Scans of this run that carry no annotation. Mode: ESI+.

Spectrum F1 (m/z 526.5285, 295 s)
185.1289 24
191.1178 30
197.1293 18
199.1083 33
201.0879 14
219.1136 22
226.1192 19
227.1031 100
228.1069 14
233.1641 13
240.1348 12
242.1863 20
243.1468 29
249.1232 19
277.1187 29
294.1556 25
311.1717 26
347.1920 49
372.7008 26
374.1712 80
375.1739 20
381.7062 12
417.2232 80
417.7251 53
418.2259 17
460.2762 19
487.2547 27
518.2960 19

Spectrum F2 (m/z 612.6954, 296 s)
223.1085 35
242.1505 16
245.1174 10
249.1603 96
250.1650 24
277.1551 100
278.1573 24
314.1804 10
354.1788 11
370.2101 18
371.2033 13
372.6982 11
390.2378 10
405.2123 11
408.7203 11
417.2235 36
417.7252 43
418.2300 9
444.7509 10
456.2897 12
467.2624 11
482.2354 13
487.7966 16
518.2950 18
521.3116 11
578.3268 28
594.3331 15
595.3225 21

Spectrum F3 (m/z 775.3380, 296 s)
185.1661 12
211.1457 4
213.1599 75
214.1622 8
267.2075 5
312.2286 100
313.2311 18
325.1863 8
326.1827 7
326.2421 6
397.3175 10
409.2782 5
417.2264 7
425.3123 18
426.3153 5
427.2295 5
554.2598 10
562.7693 78
563.2704 38
563.7723 18
571.2827 13
572.2877 5
619.3116 36
619.8129 24
620.3118 8
668.8495 6
669.3439 5
686.3078 11

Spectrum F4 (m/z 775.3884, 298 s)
185.1652 16
213.1606 77
214.1640 12
312.2281 100
313.2314 13
397.3179 9
425.3117 14
516.9510 7
525.6279 11
525.9661 7
526.2772 55
526.7783 24
527.2808 11
540.2886 7
548.6257 11
562.7691 61
563.2667 39
563.7692 16
564.2662 9
571.2807 14
572.2845 8
619.3124 25
619.8126 24
620.3060 11
637.8421 9
656.8486 11
686.3101 14
748.3660 8

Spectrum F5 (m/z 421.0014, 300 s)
181.0978 8
185.1289 10
199.1082 18
199.1807 55
200.1843 9
227.1761 87
228.1791 21
238.1190 41
239.1221 6
252.1351 6
256.1297 42
257.1325 7
258.1467 6
279.1349 7
289.1909 15
289.6906 13
298.2128 100
299.2146 19
327.2038 25
341.2180 13
351.2010 6
355.1968 14
369.2140 12
369.2846 14
397.2805 22
398.2368 9
398.2848 6

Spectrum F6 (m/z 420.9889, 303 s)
171.1113 6
181.0977 11
185.1289 5
185.1460 6
199.1095 10
199.1816 49
200.1859 12
227.1760 100
228.1792 16
238.1188 39
239.1211 10
256.1297 39
257.1324 10
258.1440 6
284.1978 7
285.1995 6
289.1895 10
298.2129 79
299.2172 15
323.2078 6
327.2018 16
341.2195 9
351.2040 5
355.1963 11
369.2138 12
369.2863 14
397.2826 12
398.2427 5

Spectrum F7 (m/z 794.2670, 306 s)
249.1599 7
253.1190 10
260.1981 15
261.2032 5
283.1446 100
284.1463 25
301.1295 6
311.1389 86
312.1411 20
348.1924 7
405.1781 6
407.2669 9
424.2223 29
425.2333 6
495.2591 11
536.3050 10
582.2859 11
611.2422 6
630.3185 6
638.8292 32
639.3321 16
639.8321 8
648.3649 6
664.3663 10
720.3616 12
720.8640 15
785.3820 9
785.8888 6

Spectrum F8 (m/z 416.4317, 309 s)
172.0976 15
177.0918 8
187.0760 6
187.1125 12
194.1174 20
195.1204 5
197.0981 5
204.1022 8
205.0857 13
215.1069 44
216.1103 11
243.1021 51
244.1055 6
256.0983 11
260.1303 9
261.1125 40
262.1136 9
274.1076 83
275.1108 16
278.1391 100
279.1238 11
279.1435 19
283.0578 6
292.1189 15
296.1494 55
297.1527 16
314.1400 9
398.1577 7

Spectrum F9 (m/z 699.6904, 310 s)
185.1283 7
199.1082 8
227.1031 20
280.1300 7
356.1463 22
357.1487 5
417.2137 11
427.2163 6
455.2118 17
458.7308 11
467.7331 17
468.2358 11
500.2260 5
518.2344 15
536.2745 11
536.7787 6
541.2669 13
541.7695 7
568.2955 8
598.2911 11
598.7864 18
599.2844 12
607.2957 100
607.7975 65
608.2980 26
608.8005 10
628.2751 5
646.2925 10

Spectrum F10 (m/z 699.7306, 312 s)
185.1287 5
227.1028 13
274.1051 5
280.1289 6
320.1130 38
352.1387 8
356.1443 15
455.2130 10
458.7299 7
467.7333 11
468.2382 9
518.2336 16
527.2698 7
536.2750 19
536.7743 9
541.2659 9
541.7686 6
568.2965 8
594.6650 8
598.2880 11
598.7870 11
599.2856 6
607.2957 100
607.7975 60
608.2970 22
608.7986 11
609.8080 9
646.2927 8

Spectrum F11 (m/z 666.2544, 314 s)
185.1286 11
240.1347 11
260.1971 15
332.1965 11
389.2405 11
441.2099 13
488.3071 7
491.2720 9
491.7671 10
500.2763 100
500.7792 57
501.2786 21
512.2476 19
525.2936 10
558.2916 17
558.5409 8
558.7935 11
559.0432 9
559.2955 7
562.2891 7
564.8022 7
573.8111 46
574.3122 31
574.8124 13
583.3149 7
587.6404 7
611.3140 9
612.3162 8

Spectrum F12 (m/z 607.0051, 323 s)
182.0826 7
183.1488 10
211.1436 19
251.1494 13
279.1449 8
283.0618 6
295.1654 13
309.1546 8
327.1685 6
364.1811 12
382.1911 100
383.1933 23
384.1901 7
388.2171 13
392.2178 40
393.2222 7
397.7233 9
402.2139 16
436.7417 6
437.2426 7
437.7318 10
440.2490 9
450.7410 15
451.7452 6
459.7478 7
467.2782 14
495.2745 58
496.2761 15

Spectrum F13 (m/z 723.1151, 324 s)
199.1076 11
238.1189 29
246.1467 9
256.1289 30
258.1443 7
313.1518 7
326.1454 7
327.2021 44
328.2069 10
347.1924 13
355.1979 51
356.2004 14
426.2339 16
444.2450 100
445.2482 27
451.7394 26
452.2393 13
497.2400 19
501.2719 14
501.7737 8
543.3117 8
605.2675 34
606.2677 9
619.8297 11
628.8328 11
629.3362 13
718.3494 13
719.3577 7

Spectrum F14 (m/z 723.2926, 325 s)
199.1086 9
229.0942 6
238.1196 17
246.1453 6
256.1291 39
327.2019 27
355.1968 41
356.2014 8
416.2249 16
426.2338 11
444.2444 100
445.2491 21
451.7388 31
452.2407 11
485.2808 20
485.7775 9
501.2746 15
501.7767 11
543.3151 7
548.2869 10
605.2670 36
606.8241 7
607.8165 6
628.8355 10
678.3675 8
712.6879 7
718.3475 14
719.3582 9

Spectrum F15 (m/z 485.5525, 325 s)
183.1509 16
199.1086 24
211.1444 12
227.1029 62
228.1072 13
239.1519 29
258.1612 30
270.1234 11
286.1549 18
288.1347 39
298.1171 17
316.1293 32
317.1303 9
328.1970 37
334.6801 16
340.1872 14
345.2249 43
346.2280 11
408.2032 11
413.1794 21
419.7361 14
425.2262 29
428.7374 100
429.2381 46
429.7394 20
442.2596 22
444.2917 57
445.2936 10

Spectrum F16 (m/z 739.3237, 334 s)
199.1810 22
227.1760 28
255.0659 11
257.1245 26
299.1713 53
300.1737 11
341.2183 56
342.2212 17
356.1451 22
367.1742 13
367.2340 12
368.1576 13
384.2608 18
385.1806 17
412.2553 100
413.2579 26
427.2171 11
455.2131 28
476.7393 22
480.3169 26
493.2728 11
497.3441 21
498.2668 17
525.3373 25
568.2983 18
597.0076 18
597.3369 19
696.3559 12

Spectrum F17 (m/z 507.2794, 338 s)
169.1320 3
197.1291 3
199.1813 4
201.1248 9
211.1436 4
217.1359 3
219.1133 4
229.1199 13
247.1074 3
253.0510 3
255.0653 100
256.0677 12
257.1283 13
258.1321 3
265.1218 4
276.1517 3
279.1710 7
310.2138 5
344.1610 7
407.2664 2
491.2253 3

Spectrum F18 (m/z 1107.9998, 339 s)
163.0601 6
215.1811 5
259.0818 7
285.0606 5
295.1015 11
303.0707 5
309.0808 7
321.0815 10
339.0896 9
381.3154 9
403.3343 9
409.3443 5
421.3459 54
422.3492 18
423.3614 6
439.3563 100
440.3592 37
441.3618 7
457.3666 39
458.3693 15
535.3765 5
553.3903 7
571.3973 12
589.4077 6
597.3771 9
615.3884 11
633.3957 9
745.3975 6

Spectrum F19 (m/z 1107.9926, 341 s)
259.0816 11
295.1021 9
399.3238 9
409.3448 11
421.3463 63
422.3478 22
423.3588 12
439.3562 100
440.3588 33
441.3662 9
457.3661 50
458.3707 18
571.3986 10
597.3745 10
615.3887 15
633.3975 10
678.3602 8
708.0262 10
708.3562 10
708.6890 8
745.3949 10
746.0522 7
746.3856 12
762.4028 21
861.9498 7
862.4418 8
862.9391 8
1062.5348 8

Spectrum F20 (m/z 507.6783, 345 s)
217.1341 57
218.1379 30
227.1758 8
245.1281 100
246.1324 16
263.1396 29
360.1896 33
361.1928 10
392.1961 20
410.2050 6
411.1908 6

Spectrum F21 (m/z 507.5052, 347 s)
217.1339 74
218.1381 11
227.1760 60
228.1786 11
245.1286 100
246.1324 13
263.1386 26
360.1908 22
361.1946 10
392.1963 24
393.1992 6
453.3409 10
454.3488 5
482.3061 5

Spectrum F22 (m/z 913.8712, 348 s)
228.1340 7
256.1289 10
327.2022 11
329.1814 9
355.1967 33
390.1911 5
398.2392 9
426.2339 23
427.2379 6
468.2794 6
539.3179 15
540.3203 7
584.3127 6
610.3602 9
630.3237 100
631.3270 37
632.3292 12
638.3870 27
639.3903 14
640.4001 6
709.4224 27
710.4243 11
729.3907 11
730.4004 6
766.0846 7
766.4235 6
824.4466 5
895.4858 6

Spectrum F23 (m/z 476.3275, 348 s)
185.1649 2
249.1579 100
250.1614 12
251.1635 3
252.1337 4
254.1529 2
279.1342 10
323.2094 6
351.2016 3

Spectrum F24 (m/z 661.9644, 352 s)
216.1361 32
219.1353 94
246.1453 100
285.0772 63
311.1944 59
433.7744 56
476.3040 41
479.7813 33
485.2692 39
492.2751 44
493.7761 58
494.2768 30
499.2556 33
506.8092 33
525.3393 56
563.3031 31
573.0340 37
574.6483 44
577.2912 31
588.8748 54
589.3708 47
612.4979 31
659.8729 30
660.3240 30
660.4158 42

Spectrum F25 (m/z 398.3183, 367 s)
154.0871 3
159.0823 5
172.0973 16
173.0990 3
187.1115 7
202.0847 3
204.1025 14
214.1245 4
215.1068 15
216.1099 4
216.1375 3
232.1326 3
233.1179 3
260.1274 6
261.1118 10
274.1084 9
278.1388 100
279.1417 14
292.1183 6

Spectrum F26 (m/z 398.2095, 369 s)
154.0876 3
159.0807 6
167.0707 4
172.0975 20
173.1010 4
187.1113 4
202.0855 8
204.1024 13
205.1068 3
214.1252 3
215.1068 18
216.1097 4
232.1344 3
233.1183 4
243.0990 6
260.1303 9
261.1131 12
262.1128 4
264.0651 6
274.1066 8
276.1239 6
278.1392 100
279.1436 22
280.1447 3
292.1180 5
332.1276 3
378.1324 6

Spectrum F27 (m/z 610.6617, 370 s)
183.1472 6
233.1656 11
272.1617 5
316.1857 10
330.1774 4
397.2111 4
398.1603 12
399.1615 4
401.2154 5
419.2240 6
462.9096 4
514.2998 4
549.2747 4
553.7798 100
554.2807 59
554.7835 23
554.8524 6
555.2823 7
561.2977 5

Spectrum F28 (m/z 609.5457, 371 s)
183.1511 6
233.1658 11
261.1614 7
316.1877 6
465.2281 7
553.7799 100
554.2802 57
554.7828 16
555.2840 5
570.3321 5
575.3015 5
585.3176 5
595.0724 7
603.2686 5

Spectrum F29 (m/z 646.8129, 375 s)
175.1083 9
199.1805 11
213.1609 12
219.1502 31
227.1746 20
244.1295 74
245.1323 9
247.1445 100
248.1486 19
326.2434 19
355.1236 11
360.2287 95
361.2303 15
401.2761 10
445.3153 18
446.3180 7
459.2957 9
460.1667 12
473.3120 37
474.3176 16
555.2401 9
572.3790 13
573.2496 14
611.3408 7
611.8354 7
631.1791 11
631.3430 9
631.6755 8

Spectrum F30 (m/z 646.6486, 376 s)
175.1079 5
199.1818 8
213.1600 16
219.1496 33
220.1531 8
227.1761 17
244.1295 59
245.1320 9
247.1447 94
248.1471 17
288.1917 9
326.2434 10
327.2478 6
346.2116 5
357.2125 5
360.2284 100
361.2311 25
401.2748 5
445.3190 10
446.3203 4
459.2959 9
460.1671 8
473.3123 33
474.3143 14
572.3804 10
573.2516 13
573.3823 5
644.8424 5

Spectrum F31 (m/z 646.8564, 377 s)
175.1089 5
185.1656 4
199.1809 8
213.1604 10
219.1499 31
227.1759 18
244.1297 40
245.1323 6
247.1446 94
248.1473 16
288.1921 10
315.2060 7
326.2432 13
327.2471 4
357.2137 5
360.2285 100
361.2313 24
401.2751 9
445.3168 12
459.2960 7
460.1662 4
473.3114 37
474.3145 9
544.3864 6
572.3784 10
573.2509 12
644.8431 6
645.3408 5

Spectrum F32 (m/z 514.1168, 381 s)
181.0981 8
188.0711 94
189.0741 12
199.1080 12
199.1809 49
205.0976 81
206.1013 14
227.1760 88
228.1793 17
238.1189 37
256.1295 76
257.1323 9
258.1449 11
273.1555 9
276.1349 50
277.1374 12
298.2126 100
299.2153 14
327.2025 60
328.2065 13
355.1977 75
356.2001 15
369.2867 15
397.2818 16
398.2392 20
426.2342 38
427.2389 11
468.2823 13

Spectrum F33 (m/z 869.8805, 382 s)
186.0881 11
199.1803 14
227.1761 23
298.2122 13
299.1710 43
300.1738 12
341.2176 50
342.2216 10
355.1973 9
356.1484 8
384.2598 14
395.2280 10
412.2552 100
413.2569 14
455.2122 11
497.3411 26
508.3114 10
518.2351 26
525.3381 33
526.3387 8
568.2979 10
607.2943 28
607.7977 11
646.2905 14
663.8355 9
696.3513 9
759.3759 12
833.4185 14

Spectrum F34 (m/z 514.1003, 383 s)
188.0711 72
189.0748 10
199.1084 13
199.1814 45
205.0978 81
206.1007 10
227.1760 90
228.1791 15
238.1185 34
256.1299 67
257.1320 10
258.1453 10
276.1345 54
277.1369 9
298.2125 100
299.2156 18
327.1669 11
327.2032 64
328.2065 15
329.1820 9
355.1978 67
356.2007 13
369.2860 12
397.2805 18
398.2393 16
426.2339 43
427.2374 11
468.2802 10

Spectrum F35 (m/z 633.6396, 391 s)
169.0978 19
205.0975 19
206.1024 6
217.1348 20
245.1291 67
246.1312 16
254.1860 8
282.1816 38
283.1830 12
298.1537 6
302.0990 10
316.1656 100
317.1684 21
318.1803 32
319.1826 10
401.2544 41
402.2573 14
429.2489 54
430.2519 19
486.2711 43
487.2734 16
551.3145 6
558.2875 7
565.2991 7
575.6337 6
585.2894 7
607.0912 6
610.8085 6

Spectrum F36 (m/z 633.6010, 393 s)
169.0980 10
205.0981 12
217.1332 24
245.1279 45
246.1331 11
282.1803 28
283.1830 11
300.1931 7
316.1653 100
317.1688 17
318.1818 19
389.2183 7
401.2551 21
402.2558 11
429.2493 41
430.2542 7
486.2710 28
487.2777 12
558.2850 5
615.3488 5
626.9781 5

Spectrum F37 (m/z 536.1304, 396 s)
166.0872 11
183.1499 20
198.1252 19
211.1440 28
226.1190 78
240.1707 15
268.1661 58
276.1346 33
277.1181 33
294.1436 25
310.2129 21
339.2403 18
351.2025 14
353.2534 29
367.2343 26
374.1704 55
375.1752 23
381.2508 15
391.1976 100
392.1990 20
393.2492 34
394.2513 15
411.2597 16
435.2932 12
450.2696 23
452.3233 18
464.2870 13
480.3164 13

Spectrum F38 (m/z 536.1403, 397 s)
183.1501 14
198.1238 16
211.1438 36
226.1192 83
268.1660 50
269.1707 12
271.0591 15
276.1349 27
277.1182 29
294.1445 33
310.2146 28
339.2385 20
351.2032 14
353.2565 28
367.2349 17
374.1707 71
375.1733 17
381.2490 21
391.1969 100
392.2002 35
393.2495 40
411.2599 21
450.2716 27
452.3225 18
464.2883 16
468.2811 14
492.3189 15
510.3259 18

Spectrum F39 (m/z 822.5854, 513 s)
188.0568 8
236.1103 56
237.1135 12
275.0866 6
293.0978 100
293.1318 91
294.1014 13
294.1345 18
295.1293 4
311.1078 26
312.1143 4
332.1086 5
380.1630 12
381.1670 6
398.1723 13
399.1769 9
506.1969 5
512.1690 6
525.2098 4
530.1821 7
567.2106 48
568.2152 14
571.2994 4
585.2220 71
586.2267 21
587.2211 11
603.2344 10
802.4214 4

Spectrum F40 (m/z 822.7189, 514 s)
188.0555 4
236.1105 66
237.1133 13
238.1072 5
275.0868 7
293.0977 98
293.1319 100
294.1009 13
294.1343 13
295.1285 6
311.1069 30
312.1121 4
332.1071 6
380.1640 21
398.1752 12
399.1786 7
506.1933 7
507.1980 5
512.1697 6
530.1810 11
567.2114 44
568.2116 17
569.2118 4
585.2219 80
586.2257 25
587.2242 9
603.2321 12
604.2328 5

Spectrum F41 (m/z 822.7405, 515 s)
188.0557 12
232.0812 6
236.1102 61
237.1155 13
238.1056 5
275.0879 4
293.0986 100
293.1316 91
294.1010 14
294.1342 28
295.1283 7
311.1085 29
332.1089 7
362.1538 5
380.1640 12
381.1666 6
398.1739 16
506.1932 7
512.1702 7
524.2050 6
530.1798 9
567.2108 52
568.2131 18
585.2218 87
586.2247 22
587.2214 9
603.2316 10
604.2332 5

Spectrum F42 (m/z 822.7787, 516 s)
188.0551 9
236.1106 77
237.1133 11
238.1089 5
265.1364 7
275.0882 15
293.0977 94
293.1314 100
294.1004 14
294.1341 19
311.1087 36
380.1644 23
398.1780 11
506.1980 6
530.1812 15
567.2120 44
568.2136 17
585.2205 82
586.2238 29
587.2256 10
588.2255 6
603.2347 6
664.8989 6
724.3639 7
736.3948 5
751.3660 7
804.3000 7
804.4174 5

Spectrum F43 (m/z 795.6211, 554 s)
236.1105 73
237.1140 21
238.1061 6
254.1204 4
265.1353 2
293.1323 100
294.1344 22
295.1299 5
380.1634 22
381.1667 8
382.1696 2
398.1749 26
399.1772 6

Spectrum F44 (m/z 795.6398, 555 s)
236.1106 73
237.1132 27
238.1081 6
293.1319 100
294.1356 24
295.1279 14
380.1649 25
381.1672 6
398.1736 40
399.1761 10
646.8715 4
664.3537 5
770.4004 5

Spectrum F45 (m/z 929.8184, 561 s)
163.0609 7
177.1653 4
189.1658 5
203.1795 8
215.1788 7
217.1975 7
221.1921 7
247.2057 7
271.2420 4
275.2364 7
288.2888 5
339.0883 6
383.3311 6
405.3503 11
411.3625 5
423.3611 76
424.3644 23
441.3714 100
442.3748 26
443.3776 6
581.3824 6
599.3928 16
600.3970 5
635.4130 4
636.4300 6
716.3961 5
809.4440 5
897.9756 5

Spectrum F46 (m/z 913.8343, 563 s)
203.1794 10
219.1751 10
221.1902 8
229.1937 5
233.1897 6
243.0877 4
247.2044 13
262.2257 6
279.1073 5
305.0875 13
309.0816 6
315.2683 7
365.3204 5
383.3284 8
384.3331 5
405.3500 20
423.3609 100
424.3647 30
425.3744 5
441.3724 96
442.3761 37
443.3771 5
581.3812 4
599.3937 21
600.3986 8
617.4048 6
618.4039 6
781.4766 6

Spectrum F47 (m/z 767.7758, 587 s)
193.1617 5
195.1743 5
203.1813 12
205.1949 9
217.1950 8
219.1752 7
221.1907 13
229.1946 6
233.1909 12
235.2064 6
236.1101 6
243.2090 6
247.2056 10
273.0600 5
293.1318 9
315.2668 8
382.1791 14
383.3327 9
384.3338 6
405.3522 10
406.3529 8
423.3613 78
424.3652 26
425.3663 5
441.3727 100
442.3748 33
581.3850 7
599.3920 11

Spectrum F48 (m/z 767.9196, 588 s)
189.1637 7
201.1640 6
203.1794 17
207.1746 5
217.1941 11
218.1976 5
219.1749 6
220.1770 5
221.1897 7
229.1953 9
233.1903 13
247.2070 9
315.2683 7
329.2829 6
365.3210 8
382.1813 7
383.3319 12
405.3513 15
411.3606 5
423.3619 93
424.3655 40
425.3675 6
441.3723 100
442.3756 40
443.3796 6
599.3942 12
600.3977 6
617.4069 5

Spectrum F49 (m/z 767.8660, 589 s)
177.1630 6
187.1467 5
189.1627 5
193.1588 5
203.1799 10
207.1745 5
215.1805 8
217.1956 14
219.1746 7
221.1903 9
229.1954 7
233.1894 11
247.2057 11
275.2366 6
315.2685 8
365.3209 5
382.1762 7
383.3322 9
405.3508 15
423.3610 94
424.3657 37
425.3697 6
441.3717 100
442.3747 48
443.3793 8
581.3826 7
599.3929 12
600.3949 5

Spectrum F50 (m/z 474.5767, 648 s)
159.1180 7
187.1481 10
197.1327 10
199.1476 8
206.1187 8
209.1325 10
211.1475 7
223.1483 8
224.1279 27
225.1351 10
269.1529 8
287.1634 9
314.2119 13
332.2216 36
333.2249 9
342.2063 16
360.2164 42
361.2187 11
368.2946 26
369.2987 10
378.2280 14
394.3096 24
395.3125 10
420.2895 15
438.2999 53
439.3044 16
456.3107 100
457.3127 41

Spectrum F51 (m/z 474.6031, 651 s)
195.1158 7
199.1488 10
209.1330 9
211.1484 7
213.1638 8
224.1290 14
233.1173 8
250.1434 7
269.1531 7
272.2002 15
287.1630 9
304.1891 9
314.2118 13
332.2209 30
333.2235 9
342.2055 14
360.2165 39
368.2941 26
369.2959 9
378.2280 12
379.2318 7
394.3100 25
420.2892 13
438.2991 58
439.3019 22
456.3096 100
457.3125 46
458.3131 10

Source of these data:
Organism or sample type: Sorangium cellulosum
Mass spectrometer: maXis 4G
Preparation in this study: Culture extracts (pools of three biological replicates) and medium blank extracts; LC-MS on maXis 4G qTOF, auto-MS2 versus SPL-MS2 acquisition.
This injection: strain: So ceGT47; medium: M medium; extract: culture extract; method: SPL-MS2
Study: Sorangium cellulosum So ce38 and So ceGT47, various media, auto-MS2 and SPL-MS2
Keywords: myxobacteria, Sorangium cellulosum, SPL-MS2
